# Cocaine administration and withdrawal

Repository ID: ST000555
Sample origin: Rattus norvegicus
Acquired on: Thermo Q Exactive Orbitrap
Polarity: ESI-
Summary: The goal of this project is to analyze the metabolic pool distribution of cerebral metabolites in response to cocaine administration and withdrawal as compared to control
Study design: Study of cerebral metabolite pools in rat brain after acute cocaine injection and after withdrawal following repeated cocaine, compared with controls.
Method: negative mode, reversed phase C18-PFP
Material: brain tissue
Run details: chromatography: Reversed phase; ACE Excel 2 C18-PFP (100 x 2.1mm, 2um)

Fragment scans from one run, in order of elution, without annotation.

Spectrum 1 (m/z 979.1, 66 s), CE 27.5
- ++++ (>70%): 827.0
- ++ (10-30%): 665.0 / 829.1
- + (<10%): 323.2 / 502.9 / 587.0 / 604.8 / 666.1 / 667.1 / 707.4 / 749.1 / 767.0 / 768.9 / 828.0

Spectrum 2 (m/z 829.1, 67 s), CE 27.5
- ++++ (>70%): 665.0
- +++ (30-70%): 502.9 / 666.1
- ++ (10-30%): 323.1 / 340.9 / 504.1 / 545.2 / 587.0 / 588.1 / 604.9 / 606.0 / 749.1 / 750.2 / 767.1
- + (<10%): 324.1 / 342.0 / 424.7 / 546.2 / 604.2 / 707.3 / 708.2 / 768.0

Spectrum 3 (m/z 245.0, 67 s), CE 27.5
- ++++ (>70%): 174.0
- +++ (30-70%): 154.9
- ++ (10-30%): 83.8 / 128.9
- + (<10%): 112.0 / 113.0 / 126.0 / 162.0 / 171.0 / 201.1 / 202.1 / 203.2

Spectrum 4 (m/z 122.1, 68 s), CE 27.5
- ++++ (>70%): 122.0
- + (<10%): 77.9

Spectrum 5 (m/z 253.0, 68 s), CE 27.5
- ++++ (>70%): 121.0

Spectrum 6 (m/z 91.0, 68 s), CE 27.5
- ++++ (>70%): 91.0
- ++ (10-30%): 71.0
- + (<10%): 59.0 / 89.0

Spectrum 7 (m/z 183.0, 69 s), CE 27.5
- ++++ (>70%): 164.9

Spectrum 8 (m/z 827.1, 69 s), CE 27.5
- ++++ (>70%): 665.1
- +++ (30-70%): 503.0 / 749.0
- ++ (10-30%): 340.9 / 587.1 / 707.4 / 767.2
- + (<10%): 323.1 / 383.2 / 442.3 / 442.9 / 485.2 / 545.3 / 586.4 / 605.1 / 766.6

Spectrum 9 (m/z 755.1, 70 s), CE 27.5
- ++++ (>70%): 408.1
- + (<10%): 273.0 / 409.1 / 426.0 / 488.0 / 620.1

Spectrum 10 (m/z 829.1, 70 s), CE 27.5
- ++++ (>70%): 665.0
- +++ (30-70%): 323.2 / 502.9 / 666.1
- ++ (10-30%): 324.2 / 504.1 / 545.3 / 586.9 / 588.0 / 605.0 / 749.1 / 750.2 / 767.1 / 768.1
- + (<10%): 341.0 / 442.8 / 485.2 / 546.3 / 707.3 / 708.3 / 766.5 / 809.1

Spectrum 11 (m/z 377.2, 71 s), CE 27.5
- ++++ (>70%): 346.1
- ++ (10-30%): 347.0
- + (<10%): 134.1 / 348.1

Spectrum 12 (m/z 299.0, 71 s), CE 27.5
- ++++ (>70%): 167.0
